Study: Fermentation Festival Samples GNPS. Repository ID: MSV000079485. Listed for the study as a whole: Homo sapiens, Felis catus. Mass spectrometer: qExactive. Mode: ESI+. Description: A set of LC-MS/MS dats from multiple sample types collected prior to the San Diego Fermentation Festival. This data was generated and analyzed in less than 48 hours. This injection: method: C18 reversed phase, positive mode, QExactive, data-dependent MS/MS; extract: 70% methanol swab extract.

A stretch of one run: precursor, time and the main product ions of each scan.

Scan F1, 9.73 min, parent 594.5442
# mass,abundance
297.2785,100
321.2783,83
311.3134,37
310.3086,27
328.3412,4
109.1016,4
309.3268,4
297.2448,3
239.2392,3
333.9044,3
288.7144,2

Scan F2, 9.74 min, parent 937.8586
# mass,abundance
229.0011,100
214.9858,43
213.0064,30
247.0116,27
197.0117,20
232.9958,19
937.8629,11
198.9907,10
435.2760,7
230.9797,7
228.9780,4
657.4945,4
248.9915,4
552.1460,2
392.3221,2
217.0020,2

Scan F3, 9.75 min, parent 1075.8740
# mass,abundance
229.0013,100
601.4841,51
213.0063,32
214.9857,30
171.0139,25
769.6678,23
281.1051,22
267.0890,21
247.0108,21
197.0113,20
325.0757,19
254.9628,16
232.9959,16
339.0937,13
283.0844,12
254.9990,12
240.9824,12
268.9781,10
435.2778,9
409.1724,8
297.0994,6
256.9789,5
433.2987,5
198.9905,5
299.0790,5
155.0195,5
239.1118,5
449.2927,4

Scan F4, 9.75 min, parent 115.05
# mass,abundance
115.0950,100
115.0503,59
115.0869,32
115.0756,23
115.1234,22

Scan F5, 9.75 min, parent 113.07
# mass,abundance
113.0713,100
111.0920,3

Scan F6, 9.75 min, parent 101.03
# mass,abundance
101.0712,100
101.0348,64
101.1076,32
101.0791,19

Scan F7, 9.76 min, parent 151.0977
# mass,abundance
151.0977,100
111.0794,68
110.0715,46
124.0870,16
107.0858,10
134.0712,9
109.0763,8
109.1017,3
109.0648,3
105.0702,3
133.1011,2
123.0800,2

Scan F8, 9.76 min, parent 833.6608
# mass,abundance
833.6617,100
555.4376,52
553.4223,34
363.3239,3
191.2206,2
169.0743,2

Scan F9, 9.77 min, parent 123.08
# mass,abundance
123.0794,100
106.0442,3

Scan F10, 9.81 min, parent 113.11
# mass,abundance
113.1074,100
111.0920,3

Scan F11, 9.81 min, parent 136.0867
# mass,abundance
136.0868,100
109.0762,30
119.0604,7
109.0109,5
107.0606,2
108.0559,2
121.0640,2

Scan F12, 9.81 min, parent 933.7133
# mass,abundance
933.7132,100
653.4737,90
335.2186,63
599.4959,5
621.4870,3
375.2513,3

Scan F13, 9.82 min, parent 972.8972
# mass,abundance
229.0012,100
937.8594,75
214.9853,42
213.0067,36
247.0121,24
435.2781,16
232.9952,14
198.9910,14
197.0115,9
230.9802,7
451.2702,4
899.5836,4
707.4255,3
196.1185,3

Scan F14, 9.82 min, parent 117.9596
# mass,abundance
100.1124,100

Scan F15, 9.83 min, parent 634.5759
# mass,abundance
337.3094,100
335.2938,87
109.1013,14
123.1170,11
121.1013,11
135.1165,9
265.2522,7
263.2366,7
149.1323,7
133.1009,4
247.2422,4
161.1319,3
111.1168,3
137.1322,2

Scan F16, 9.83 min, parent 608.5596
# mass,abundance
311.2938,100
335.2939,86
109.1014,16
123.1169,12
309.2782,8
337.3093,8
137.1322,5
121.1014,5
263.2347,5
135.1169,4
239.2354,4
149.1322,3
107.0859,3
119.0857,3
133.1012,3
161.1322,3
147.1165,2
175.1477,2
245.2264,2
257.2477,2

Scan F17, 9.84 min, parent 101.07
# mass,abundance
101.0713,100
101.0349,64
101.1077,32
101.0792,20

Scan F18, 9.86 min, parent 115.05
# mass,abundance
115.0949,100
115.0504,70
115.0869,34
115.0754,29
115.1229,23

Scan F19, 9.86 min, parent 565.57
# mass,abundance
310.3098,100
282.2786,95
309.3261,22
281.2950,19
299.3056,12
327.3365,11

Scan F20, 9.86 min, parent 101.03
# mass,abundance
101.0713,100
101.0349,62
101.1077,35
101.0792,18

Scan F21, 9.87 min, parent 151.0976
# mass,abundance
151.0976,100
111.0793,74
110.0715,50
124.0870,12
107.0858,12
134.0712,11
109.0762,9
109.0648,3
105.0701,3
133.1010,2
109.1014,2
107.0604,2

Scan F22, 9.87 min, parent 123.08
# mass,abundance
123.0794,100
123.0917,65
123.1168,14

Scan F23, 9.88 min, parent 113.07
# mass,abundance
113.1075,100
113.0904,73
113.0713,56
113.0836,16
113.0603,12

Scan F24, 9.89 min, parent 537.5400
# mass,abundance
282.2787,100
281.2947,23
299.3053,12

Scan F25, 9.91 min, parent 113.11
# mass,abundance
113.1075,100
113.0905,90
113.0711,63
113.0600,19
113.0837,16

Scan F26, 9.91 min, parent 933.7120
# mass,abundance
933.7121,100
653.4744,73
335.2185,42
637.4797,30
319.2240,9
651.4564,5
333.2033,3
621.4825,2
117.0909,2
517.1351,2
539.3681,2
422.4752,2

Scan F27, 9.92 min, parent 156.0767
# mass,abundance
110.0715,100
139.0741,20
114.0666,16
156.0784,11
138.0660,2
114.1022,2

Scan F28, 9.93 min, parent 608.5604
# mass,abundance
311.2937,100
335.2938,78
109.1014,13
123.1167,8
257.2471,4
263.2369,4
239.2355,4
137.1320,2
121.1009,2

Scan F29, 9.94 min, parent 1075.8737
# mass,abundance
229.0010,100
601.4860,64
213.0065,40
214.9857,31
769.6768,26
247.0124,24
267.0887,24
171.0138,24
281.1048,22
197.0116,20
254.9986,20
232.9958,18
325.0777,18
254.9612,17
283.0846,16
268.9776,14
297.0991,8
433.2971,7
240.9838,6
299.0786,6
435.2790,6
339.0925,5
449.2911,5
577.4594,5
331.0559,5
856.5147,5
270.9943,5
523.0828,5

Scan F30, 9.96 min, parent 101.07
# mass,abundance
101.0713,100
101.0349,59
101.1077,30
101.0793,20

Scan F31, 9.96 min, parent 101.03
# mass,abundance
101.0713,100
101.0349,70
101.1076,33
101.0792,16

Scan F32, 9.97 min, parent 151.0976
# mass,abundance
151.0976,100
111.0793,71
110.0715,52
124.0869,13
107.0857,12
134.0713,11
109.0764,9
109.1014,3
133.1009,2
123.1170,2
109.0649,2
105.0701,2

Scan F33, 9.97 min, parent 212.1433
# mass,abundance
212.1432,100
181.1007,31
120.0811,28
182.9792,3

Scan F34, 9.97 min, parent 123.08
# mass,abundance
123.0795,100
123.0917,82
123.0666,17
123.1170,9
122.0708,4

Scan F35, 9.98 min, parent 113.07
# mass,abundance
113.1074,100
113.0904,89
113.0712,63
113.0599,13

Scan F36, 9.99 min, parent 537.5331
# mass,abundance
282.2788,100
281.2947,21
299.3051,14

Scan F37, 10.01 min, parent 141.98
# mass,abundance
100.0509,100
118.9675,74
100.0872,19
113.9638,16
125.1075,12
100.9573,9
112.0872,3
111.0918,3
101.0350,2
131.9744,2
101.0711,2
113.1071,2

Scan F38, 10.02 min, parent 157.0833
# mass,abundance
115.9643,100
157.0838,43
133.9747,13
139.1118,4
111.0746,4
140.1189,3
121.1013,3
111.0923,2
139.0759,2

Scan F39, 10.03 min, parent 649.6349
# mass,abundance
282.2784,100
310.3096,82
281.2937,28
309.3264,28
299.3047,25
327.3344,21
565.5568,4
335.9877,3
349.6986,3
276.8828,3
358.0056,3
376.4160,3
100.0938,3

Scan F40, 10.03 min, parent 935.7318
# mass,abundance
935.7279,100
655.4897,81
337.2342,56
335.2193,6
653.4719,3
337.2737,3
109.1017,3
599.5078,2
734.8460,2
621.4781,2

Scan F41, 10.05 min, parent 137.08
# mass,abundance
137.0820,100
110.0717,26
109.0650,8
110.0790,4

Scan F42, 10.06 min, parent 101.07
# mass,abundance
101.0713,100
101.0349,57
101.1076,32
101.0791,19

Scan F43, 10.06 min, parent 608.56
# mass,abundance
311.2939,100
335.2939,82
282.2788,11
310.3101,11
109.1014,8
123.1167,4
281.2939,3
257.2476,3
309.3259,3
121.1012,3
327.3365,3
299.3052,2
135.1166,2
133.1014,2

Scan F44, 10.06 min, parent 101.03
# mass,abundance
101.0714,100
101.0349,55
101.1077,30
101.0792,15

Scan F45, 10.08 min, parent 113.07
# mass,abundance
113.1075,100
113.0905,86
113.0713,66
113.0838,16
113.0598,14

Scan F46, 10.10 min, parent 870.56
# mass,abundance
592.2671,100
533.2538,66
531.2377,57
519.2377,51
593.2751,47
591.2591,29
459.2166,28
460.2239,18
870.5651,13
520.2460,13
492.2525,11
548.2756,8
560.2364,7
532.2453,7
503.2390,6
838.5283,5
577.2430,4
505.2187,3
533.3340,3
491.2475,3
516.2520,3
855.5463,2

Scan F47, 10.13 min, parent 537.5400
# mass,abundance
282.2787,100
281.2946,20
299.3055,11
299.0611,2

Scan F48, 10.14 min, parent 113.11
# mass,abundance
113.1074,100
113.0904,71
113.0714,70
113.0837,13
113.0597,12

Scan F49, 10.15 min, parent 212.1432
# mass,abundance
212.1431,100
181.1007,27
120.0810,25
197.1318,4
203.8048,3
153.0525,3
170.0561,3
208.8833,3

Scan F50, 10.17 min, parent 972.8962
# mass,abundance
229.0011,100
937.8558,67
214.9854,42
213.0063,30
247.0130,22
197.0116,20
232.9962,16
435.2769,11
198.9908,11
449.2930,10
228.9785,4
248.9899,3
230.9809,3
937.6718,3
168.9425,2
139.0681,2

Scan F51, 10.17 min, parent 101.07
# mass,abundance
101.0713,100
101.0349,63
101.1076,29
101.0792,20
